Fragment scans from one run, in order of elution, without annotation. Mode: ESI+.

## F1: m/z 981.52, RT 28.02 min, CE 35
msms = [(301.14,11),(302.25,4),(481.41,3),(482.40,3),(525.42,7),(526.49,9),(527.43,4),(700.43,4),(701.56,9),(702.45,21),(703.46,13),(757.21,2),(801.53,6),(803.42,22),(804.44,100),(805.55,42),(861.49,9),(937.20,3)]

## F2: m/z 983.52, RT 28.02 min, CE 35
msms = [(507.11,53),(527.42,28),(528.59,39),(558.89,23),(635.58,32),(667.56,35),(705.24,25),(706.65,29),(732.09,26),(802.44,24),(804.12,39),(807.51,55),(808.27,42),(838.69,57),(864.40,35),(908.30,28),(916.27,25),(934.60,38),(940.56,50),(943.66,42),(944.69,49),(966.42,100)]

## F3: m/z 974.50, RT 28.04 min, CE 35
msms = [(439.34,4),(456.70,5),(457.39,17),(503.00,4),(507.50,2),(567.23,6),(603.12,6),(613.06,2),(615.04,5),(631.31,3),(649.12,14),(693.42,3),(695.38,100),(696.51,36),(812.37,3),(943.30,5),(955.95,5),(956.59,3)]

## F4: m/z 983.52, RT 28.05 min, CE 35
msms = [(457.37,24),(458.57,13),(459.38,46),(477.36,29),(478.32,13),(479.32,49),(617.19,16),(635.30,22),(636.46,20),(637.32,44),(643.10,18),(645.18,13),(655.04,50),(656.19,32),(657.05,37),(805.44,20),(819.04,15),(821.12,13),(834.63,21),(835.23,100),(836.35,81),(837.18,100)]

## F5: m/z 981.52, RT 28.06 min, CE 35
msms = [(301.14,22),(302.23,9),(481.46,7),(482.58,4),(525.35,14),(526.49,22),(527.53,5),(700.99,6),(701.75,9),(702.60,20),(703.65,17),(801.44,7),(803.55,39),(804.44,100),(805.48,69),(834.49,5),(835.16,7),(860.94,4),(861.59,4),(961.50,3),(962.70,5),(963.62,3)]

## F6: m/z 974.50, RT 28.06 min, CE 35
msms = [(411.11,6),(441.46,5),(457.41,18),(481.80,4),(503.16,15),(566.92,4),(567.52,6),(585.70,4),(603.23,7),(615.38,4),(647.63,6),(678.95,4),(694.74,7),(695.42,100),(696.46,62),(705.60,4),(786.19,4),(817.69,5),(848.08,7),(942.47,5),(955.23,4),(956.58,8)]

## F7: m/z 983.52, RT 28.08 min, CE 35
msms = [(331.15,30),(415.31,38),(427.27,34),(445.29,19),(446.28,39),(507.22,100),(509.49,16),(514.55,18),(643.44,31),(658.01,20),(706.04,16),(808.52,16),(809.69,23),(822.00,29),(826.45,18),(838.52,42),(863.51,25),(884.13,15),(909.49,22),(941.72,18),(948.27,18),(966.49,49)]

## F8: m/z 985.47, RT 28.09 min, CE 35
msms = [(439.36,8),(459.33,33),(460.38,12),(478.71,12),(479.40,32),(480.29,12),(507.25,8),(617.23,9),(637.28,34),(638.29,17),(645.16,17),(656.39,11),(657.06,41),(658.09,16),(675.02,11),(791.20,14),(808.99,9),(836.51,21),(837.17,100),(838.13,58),(839.15,23),(966.75,9)]

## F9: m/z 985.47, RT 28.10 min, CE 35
msms = [(331.35,65),(415.32,25),(416.28,48),(439.99,27),(445.10,34),(452.52,30),(507.32,77),(508.14,55),(609.07,25),(677.63,45),(679.55,100),(738.57,30),(746.66,32),(757.52,29),(810.44,33),(825.80,64),(852.78,53),(923.70,39),(935.97,33),(942.64,49),(961.39,41),(968.48,27)]

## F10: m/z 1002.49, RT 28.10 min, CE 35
msms = [(361.21,11),(445.19,11),(489.23,14),(507.29,61),(508.22,16),(509.53,13),(547.32,15),(548.55,13),(663.34,15),(824.94,18),(825.56,100),(826.60,87),(839.53,15),(855.64,14),(913.83,11),(940.49,11),(942.18,26),(957.35,12),(969.98,13),(981.50,11),(983.68,19),(984.45,16)]

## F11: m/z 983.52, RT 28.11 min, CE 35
msms = [(323.91,7),(331.25,21),(391.00,8),(415.19,11),(427.35,12),(445.30,26),(450.36,7),(459.39,8),(489.23,25),(507.24,100),(653.27,8),(674.70,9),(675.34,8),(806.49,16),(807.35,9),(834.95,11),(837.33,30),(844.28,8),(921.72,9),(951.49,9),(965.09,14),(965.81,13)]

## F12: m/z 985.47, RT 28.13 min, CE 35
msms = [(457.33,27),(459.34,24),(479.35,22),(503.16,29),(507.17,31),(615.02,20),(637.11,16),(657.18,24),(657.98,15),(661.23,16),(679.06,25),(744.94,15),(762.56,16),(763.19,19),(773.23,50),(791.05,100),(809.06,58),(837.15,71),(838.11,46),(930.97,14),(948.97,35),(966.93,59)]

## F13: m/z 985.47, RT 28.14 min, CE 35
msms = [(331.26,32),(415.35,29),(445.33,20),(488.94,11),(507.28,86),(509.45,14),(679.47,100),(680.56,44),(681.60,20),(761.46,13),(809.37,14),(825.38,22),(839.54,35),(840.54,27),(898.93,14),(902.38,13),(922.95,35),(923.65,68),(924.56,29),(925.61,16),(940.75,18),(954.49,16)]

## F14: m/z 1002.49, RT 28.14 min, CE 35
msms = [(457.60,8),(475.38,14),(476.56,10),(507.18,10),(547.55,12),(548.32,13),(606.56,8),(664.41,10),(694.42,21),(695.61,24),(825.51,100),(826.51,27),(839.64,9),(841.34,13),(855.65,17),(939.57,27),(941.71,14),(969.41,29),(981.86,11),(983.51,17),(984.57,16),(985.86,8)]

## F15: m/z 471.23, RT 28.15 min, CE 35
msms = [(223.00,46),(248.95,18),(289.06,12),(309.11,9),(341.17,11),(362.56,13),(363.20,24),(379.10,20),(380.44,19),(381.08,68),(383.31,25),(397.11,46),(415.13,29),(423.41,11),(425.37,15),(427.36,20),(435.10,14),(435.73,13),(451.37,31),(452.41,17),(453.15,100),(454.48,15)]

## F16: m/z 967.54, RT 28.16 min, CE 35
msms = [(415.13,18),(443.39,33),(445.36,21),(463.52,33),(489.20,19),(503.36,21),(525.25,33),(601.37,20),(621.11,100),(640.75,23),(688.48,48),(689.69,57),(778.21,34),(781.77,19),(786.52,28),(791.16,48),(804.95,38),(820.61,36),(821.32,62),(879.54,29),(922.74,26),(923.35,88)]

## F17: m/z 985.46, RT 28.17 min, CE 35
msms = [(415.26,24),(439.49,18),(445.22,25),(457.33,21),(459.29,21),(465.07,20),(479.25,27),(503.17,29),(507.23,75),(508.34,18),(656.81,26),(679.17,37),(745.11,24),(763.03,23),(773.18,50),(790.99,100),(809.03,52),(837.34,57),(838.23,48),(948.94,34),(966.48,25),(967.11,51)]

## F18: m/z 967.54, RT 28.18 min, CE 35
msms = [(423.23,19),(444.46,20),(463.49,61),(507.26,24),(525.16,16),(601.05,20),(621.37,30),(639.71,15),(641.00,76),(659.09,19),(688.73,38),(742.69,23),(777.32,22),(791.04,40),(803.12,34),(821.19,100),(836.14,21),(921.55,19),(923.01,64),(923.72,20),(949.54,27),(950.76,27)]

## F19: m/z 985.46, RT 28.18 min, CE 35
msms = [(331.31,59),(415.21,40),(428.30,17),(445.33,60),(507.18,99),(508.39,30),(679.09,48),(679.70,99),(680.54,98),(681.46,14),(736.41,14),(823.41,28),(839.44,67),(840.37,16),(923.49,100),(924.74,67),(942.47,30),(945.94,38),(947.97,15),(954.45,15),(968.46,17),(969.38,15)]

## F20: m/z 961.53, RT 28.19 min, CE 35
msms = [(413.21,12),(423.45,14),(477.21,23),(491.83,19),(599.39,32),(617.30,11),(633.65,19),(635.22,15),(667.41,15),(682.35,12),(705.53,22),(733.56,13),(799.56,16),(815.06,71),(911.26,16),(917.41,100),(925.20,14),(927.62,19),(928.93,60),(935.95,16),(941.41,13),(943.39,33)]

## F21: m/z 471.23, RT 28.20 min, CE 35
msms = [(166.92,6),(222.04,8),(223.14,20),(231.10,8),(248.82,6),(363.16,12),(379.09,9),(381.12,39),(383.17,11),(396.84,32),(409.17,8),(415.04,13),(423.24,6),(425.13,9),(426.82,10),(427.49,33),(430.08,7),(435.26,12),(439.14,6),(450.79,14),(453.13,100),(454.38,7)]

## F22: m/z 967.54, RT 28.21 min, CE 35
msms = [(423.35,20),(441.46,11),(443.47,27),(461.23,27),(462.39,14),(463.26,48),(581.38,11),(599.35,11),(601.36,25),(619.22,43),(620.45,27),(621.30,49),(627.22,14),(629.12,13),(639.02,47),(640.13,19),(641.13,40),(803.17,17),(804.32,11),(819.15,100),(820.41,85),(821.24,86)]

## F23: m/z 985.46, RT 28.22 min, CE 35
msms = [(415.14,22),(416.26,13),(445.27,9),(446.25,10),(488.70,11),(507.30,100),(508.32,16),(509.25,15),(633.22,13),(678.96,17),(679.65,38),(757.56,10),(803.51,10),(823.02,16),(837.62,12),(838.65,33),(923.58,61),(939.30,13),(941.29,19),(953.35,10),(966.22,13),(967.57,26)]

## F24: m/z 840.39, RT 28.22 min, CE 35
msms = [(249.06,14),(272.91,21),(298.87,14),(303.14,37),(305.25,29),(321.16,33),(322.71,12),(339.17,45),(356.85,100),(425.28,12),(443.16,75),(443.99,12),(459.22,12),(461.04,97),(479.01,79),(486.01,14),(496.92,20),(517.44,17),(586.96,18),(785.65,14),(822.46,13),(828.85,12)]

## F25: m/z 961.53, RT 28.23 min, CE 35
msms = [(433.43,17),(521.74,14),(547.28,17),(561.34,11),(581.39,17),(617.03,16),(622.42,35),(644.45,13),(652.54,41),(655.65,20),(686.25,24),(712.61,12),(755.47,14),(815.33,16),(875.82,37),(898.11,30),(915.90,13),(917.31,56),(923.33,24),(941.48,19),(943.14,100),(944.00,34)]

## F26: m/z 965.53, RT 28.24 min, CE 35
msms = [(495.04,14),(505.54,10),(517.51,9),(619.70,18),(656.78,13),(660.81,10),(687.44,100),(697.46,18),(785.40,19),(789.28,12),(803.45,14),(807.42,14),(812.40,7),(833.31,8),(840.99,9),(880.54,14),(884.01,14),(918.75,9),(921.53,52),(933.57,15),(946.40,8),(947.61,47)]

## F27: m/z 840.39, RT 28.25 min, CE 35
msms = [(249.20,20),(273.14,15),(299.05,13),(303.08,37),(305.17,23),(317.07,12),(321.29,36),(336.88,15),(339.08,56),(340.27,12),(356.49,22),(357.15,41),(425.09,23),(443.05,61),(444.07,12),(461.05,100),(478.96,92),(486.10,16),(496.97,27),(568.99,11),(587.27,11),(821.43,18)]

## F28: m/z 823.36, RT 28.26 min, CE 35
msms = [(273.07,16),(350.94,8),(457.55,7),(517.23,12),(527.21,7),(574.11,5),(589.46,13),(643.42,8),(652.93,7),(683.71,5),(716.53,7),(733.46,6),(736.13,8),(737.50,13),(738.11,10),(750.53,6),(779.44,100),(791.17,18),(792.41,9),(803.51,10),(805.43,23),(806.61,6)]

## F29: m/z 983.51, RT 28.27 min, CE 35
msms = [(414.97,12),(427.14,38),(445.20,29),(507.20,100),(575.13,13),(673.39,17),(675.59,23),(729.25,19),(771.34,44),(789.43,35),(805.44,16),(837.73,22),(849.67,16),(921.26,19),(937.44,17),(938.84,16),(939.70,47),(945.48,10),(951.38,21),(963.13,10),(965.48,12),(974.71,21)]

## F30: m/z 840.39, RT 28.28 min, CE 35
msms = [(299.00,24),(321.11,26),(322.56,20),(339.10,67),(356.95,69),(427.26,27),(443.08,46),(460.96,100),(462.18,20),(479.20,58),(480.17,33),(485.98,23),(521.28,43),(550.88,25),(579.38,24),(586.50,29),(587.68,22),(752.65,26),(796.50,21),(797.39,74),(823.57,50),(829.26,44)]

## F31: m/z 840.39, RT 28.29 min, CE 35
msms = [(249.07,13),(303.03,27),(305.22,23),(317.18,8),(319.25,13),(321.19,25),(339.02,49),(356.56,21),(357.20,40),(425.01,16),(443.05,48),(444.11,9),(461.06,100),(462.14,20),(478.95,70),(479.95,9),(485.62,8),(486.28,9),(496.96,19),(585.17,10),(587.20,10),(820.97,8)]

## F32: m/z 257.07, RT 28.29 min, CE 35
msms = [(121.05,14),(137.00,54),(138.07,4),(147.05,25),(159.01,3),(161.14,3),(169.00,6),(171.11,9),(173.23,3),(189.04,6),(201.11,6),(212.19,8),(215.24,8),(221.28,4),(227.11,5),(228.38,5),(229.11,16),(230.21,2),(239.30,26),(240.18,5),(243.19,3),(257.15,100)]

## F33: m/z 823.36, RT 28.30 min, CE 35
msms = [(233.51,12),(251.57,8),(405.00,9),(445.33,6),(446.51,7),(555.10,8),(611.58,19),(625.04,9),(633.33,19),(658.74,8),(661.83,15),(686.23,8),(689.50,7),(694.44,6),(717.92,12),(737.45,9),(759.83,7),(779.43,100),(791.29,10),(803.45,8),(805.34,51),(812.65,48)]

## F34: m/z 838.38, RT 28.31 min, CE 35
msms = [(248.96,29),(273.04,23),(298.97,30),(303.13,27),(305.07,33),(319.13,42),(321.17,38),(337.18,32),(338.93,88),(354.99,29),(356.68,30),(407.21,19),(424.56,42),(442.91,53),(461.01,100),(478.92,69),(676.69,32),(774.78,28),(794.03,22),(803.12,23),(805.76,25),(820.25,27)]

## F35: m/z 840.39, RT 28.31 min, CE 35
msms = [(305.26,47),(321.08,30),(338.90,27),(340.01,41),(357.00,36),(358.11,23),(424.99,28),(444.03,38),(460.85,41),(461.77,100),(479.08,65),(480.17,33),(521.14,46),(551.51,23),(593.00,35),(755.07,22),(763.71,22),(795.59,22),(797.58,72),(821.76,32),(823.11,33),(828.23,23)]

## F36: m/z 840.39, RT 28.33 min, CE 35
msms = [(303.03,32),(305.33,17),(321.21,36),(323.01,11),(338.95,38),(354.91,12),(357.01,54),(425.15,21),(443.23,47),(461.03,100),(478.32,21),(479.04,63),(486.06,14),(496.98,32),(677.12,14),(797.64,12),(806.59,13),(818.54,14),(819.30,11),(820.29,20),(821.17,27),(822.19,22)]

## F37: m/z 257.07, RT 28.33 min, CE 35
msms = [(121.02,12),(122.96,5),(137.05,46),(147.14,17),(169.13,5),(171.10,7),(187.19,6),(189.17,8),(199.11,7),(201.07,8),(211.02,7),(212.25,6),(213.30,6),(215.25,10),(221.20,6),(227.20,6),(229.23,10),(238.47,8),(239.17,54),(240.16,10),(241.16,6),(257.13,100)]

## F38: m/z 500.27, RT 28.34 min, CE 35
msms = [(163.02,13),(271.09,8),(289.03,28),(307.04,95),(324.30,7),(325.00,51),(334.17,6),(357.04,4),(363.07,5),(375.18,26),(391.20,10),(393.02,16),(408.98,91),(426.30,9),(426.93,54),(464.98,100),(468.27,12),(479.36,4),(480.45,5),(481.39,8),(482.25,19),(482.86,38)]

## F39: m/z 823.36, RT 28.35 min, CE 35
msms = [(379.01,19),(399.27,14),(454.73,18),(516.74,17),(569.31,21),(575.44,35),(588.82,36),(599.60,17),(608.73,13),(642.74,26),(659.26,12),(690.59,16),(713.20,14),(729.06,19),(779.43,100),(780.38,13),(788.09,18),(791.40,33),(792.40,49),(803.13,52),(804.68,51),(805.51,39)]

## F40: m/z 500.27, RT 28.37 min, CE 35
msms = [(162.98,14),(288.99,17),(306.45,22),(307.07,100),(324.19,8),(324.97,46),(333.96,6),(357.22,9),(375.12,29),(391.11,14),(393.04,11),(408.51,16),(409.13,88),(426.22,7),(426.96,61),(464.31,12),(465.15,73),(468.29,9),(479.44,9),(481.41,7),(482.12,11),(482.79,55)]

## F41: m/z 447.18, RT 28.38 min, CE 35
msms = [(183.00,2),(196.14,3),(213.11,23),(214.05,55),(271.37,2),(272.10,8),(287.14,41),(298.03,6),(315.30,26),(315.99,49),(345.25,24),(359.16,44),(389.25,100),(429.23,3)]

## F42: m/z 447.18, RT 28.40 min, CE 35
msms = [(183.07,2),(196.07,4),(213.18,21),(214.11,47),(271.97,11),(287.14,40),(298.03,5),(315.34,29),(316.07,49),(345.30,22),(359.20,40),(389.26,100)]

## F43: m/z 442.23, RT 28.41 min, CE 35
msms = [(177.04,10),(201.12,16),(202.02,11),(231.05,11),(232.06,9),(247.01,27),(248.19,26),(249.10,50),(250.11,39),(275.30,14),(276.05,31),(277.05,33),(294.13,11),(316.95,17),(317.99,27),(334.11,12),(350.85,46),(351.91,100),(355.18,22),(368.93,24),(370.00,42),(425.60,29)]

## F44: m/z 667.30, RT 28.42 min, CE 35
msms = [(401.34,9),(542.31,2),(543.50,14),(544.36,70),(545.20,29),(603.40,10),(633.63,2),(634.46,23),(635.23,100)]

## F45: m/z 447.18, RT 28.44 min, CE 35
msms = [(196.11,3),(213.09,22),(214.09,50),(272.11,9),(287.11,39),(297.94,5),(315.35,26),(316.07,52),(345.35,22),(359.17,41),(389.27,100)]

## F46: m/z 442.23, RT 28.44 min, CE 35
msms = [(201.12,11),(231.07,11),(231.99,9),(247.15,22),(248.09,37),(249.03,58),(250.03,43),(275.27,11),(275.97,31),(276.92,26),(295.01,10),(300.16,9),(317.04,9),(318.11,27),(334.02,11),(350.90,46),(352.05,100),(355.00,18),(369.09,25),(370.04,51),(407.69,10),(425.61,21)]

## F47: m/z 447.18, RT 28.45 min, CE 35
msms = [(196.08,3),(197.29,2),(213.15,16),(214.10,51),(215.13,29),(272.14,5),(273.11,5),(287.12,28),(288.10,27),(298.20,4),(299.17,4),(315.40,13),(316.23,46),(317.15,38),(345.42,9),(346.24,21),(359.20,14),(360.30,39),(389.32,30),(390.20,100)]

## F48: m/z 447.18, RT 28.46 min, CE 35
msms = [(196.09,3),(213.24,23),(214.06,45),(272.09,8),(287.12,39),(297.99,5),(315.20,18),(315.98,54),(345.25,21),(359.18,37),(389.24,100)]

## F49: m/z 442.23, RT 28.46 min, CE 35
msms = [(176.85,9),(201.08,11),(202.03,9),(231.10,8),(232.16,9),(247.13,25),(248.34,33),(249.10,35),(250.04,45),(275.99,25),(277.09,38),(295.18,9),(300.18,9),(317.18,26),(318.10,29),(334.18,11),(350.98,45),(351.96,100),(355.18,29),(369.27,36),(370.00,30),(425.20,18)]

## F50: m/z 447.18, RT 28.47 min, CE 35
msms = [(182.81,3),(196.08,3),(213.25,13),(214.07,21),(215.08,16),(216.02,30),(272.05,3),(273.40,2),(274.15,5),(287.04,2),(289.10,37),(300.10,4),(317.11,23),(317.97,63),(345.44,3),(346.69,3),(347.31,16),(360.23,2),(361.22,40),(391.22,100)]

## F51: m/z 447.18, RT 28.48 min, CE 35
msms = [(182.97,2),(196.06,4),(213.11,25),(214.07,50),(272.05,8),(287.10,41),(297.82,5),(315.28,23),(316.10,55),(345.29,24),(359.25,41),(389.20,100)]

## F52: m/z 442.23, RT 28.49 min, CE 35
msms = [(176.92,9),(201.06,10),(202.08,9),(231.11,16),(247.07,20),(248.19,17),(249.10,55),(250.05,41),(275.37,9),(276.19,34),(277.15,28),(293.90,8),(295.09,10),(316.97,12),(318.05,32),(334.22,9),(350.90,39),(351.92,100),(355.10,14),(368.73,17),(369.89,47),(425.67,21)]

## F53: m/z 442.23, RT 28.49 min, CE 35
msms = [(201.12,11),(230.87,9),(247.06,12),(248.22,12),(249.04,55),(250.14,14),(251.12,49),(276.05,9),(277.07,17),(278.09,41),(296.15,19),(316.98,16),(318.96,22),(335.05,11),(336.88,9),(351.09,34),(352.71,100),(356.12,19),(370.05,21),(371.04,47),(416.15,9),(426.00,10)]

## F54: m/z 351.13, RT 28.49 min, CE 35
msms = [(115.00,3),(127.08,2),(143.11,14),(147.13,3),(187.04,2),(201.00,78),(219.05,2),(229.08,11),(231.11,4),(247.06,23),(265.14,6),(293.26,3),(307.19,5),(315.19,2),(333.14,100),(335.25,4)]

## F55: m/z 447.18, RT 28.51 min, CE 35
msms = [(182.98,2),(195.95,5),(213.07,22),(214.12,53),(271.93,10),(287.15,40),(298.04,6),(315.37,27),(316.08,49),(345.23,24),(359.24,40),(389.20,100)]

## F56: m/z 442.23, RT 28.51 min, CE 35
msms = [(201.07,15),(247.10,19),(248.25,40),(249.04,38),(250.04,65),(276.13,41),(277.06,30),(294.18,10),(295.10,13),(300.16,13),(316.89,10),(318.08,31),(334.08,14),(350.95,65),(352.00,100),(354.53,15),(355.23,19),(368.52,10),(369.27,34),(370.13,34),(424.68,10),(425.49,24)]

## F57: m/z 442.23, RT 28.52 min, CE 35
msms = [(201.03,15),(230.84,20),(247.11,23),(248.90,96),(250.03,35),(251.07,83),(275.97,17),(277.28,41),(278.12,41),(296.07,22),(316.95,18),(318.00,17),(319.10,42),(335.20,19),(351.02,63),(352.20,66),(353.03,100),(356.17,28),(370.16,34),(370.95,71),(426.21,17),(426.98,17)]

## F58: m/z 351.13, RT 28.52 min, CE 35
msms = [(105.08,2),(115.04,3),(127.07,3),(143.02,13),(147.10,2),(201.04,68),(203.18,2),(219.12,2),(229.09,9),(231.08,5),(247.06,20),(264.98,4),(293.28,3),(307.08,8),(315.20,2),(333.06,100)]

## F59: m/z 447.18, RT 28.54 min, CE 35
msms = [(183.00,3),(196.17,3),(213.08,20),(214.00,48),(272.11,9),(287.10,39),(297.89,6),(315.40,25),(316.06,51),(345.31,25),(359.14,38),(389.22,100)]

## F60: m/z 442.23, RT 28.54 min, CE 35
msms = [(177.13,10),(201.05,10),(202.05,14),(231.17,10),(247.03,15),(248.17,28),(249.06,47),(250.11,39),(275.96,38),(276.94,37),(294.02,10),(295.14,11),(300.07,10),(317.06,16),(317.96,40),(334.06,17),(351.04,61),(351.95,100),(355.16,22),(369.36,32),(370.09,32),(425.64,20)]

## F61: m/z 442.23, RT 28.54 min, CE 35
msms = [(176.93,18),(201.09,15),(230.99,16),(247.06,15),(248.23,19),(249.07,69),(250.16,32),(251.13,61),(275.99,18),(277.29,32),(278.12,39),(317.12,14),(318.90,28),(336.92,11),(350.93,55),(351.99,52),(352.96,100),(356.16,26),(368.99,13),(370.01,35),(370.99,48),(426.07,15)]

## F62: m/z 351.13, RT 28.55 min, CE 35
msms = [(105.04,3),(115.08,2),(143.01,13),(146.96,3),(183.14,2),(201.02,71),(229.17,8),(231.20,4),(247.07,18),(265.22,4),(293.24,3),(305.24,2),(307.17,10),(315.29,2),(333.10,100)]

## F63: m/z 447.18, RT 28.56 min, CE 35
msms = [(196.14,4),(213.26,30),(214.06,41),(272.12,9),(287.12,41),(297.97,5),(315.33,25),(316.09,50),(345.33,21),(359.17,37),(389.25,100)]

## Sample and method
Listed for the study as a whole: Medicago truncatula, blank sample
Instrument: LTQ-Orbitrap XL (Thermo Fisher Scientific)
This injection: treatment: 18O-labeled; cultivar: Jemalong A17; organism: Medicago truncatula
Data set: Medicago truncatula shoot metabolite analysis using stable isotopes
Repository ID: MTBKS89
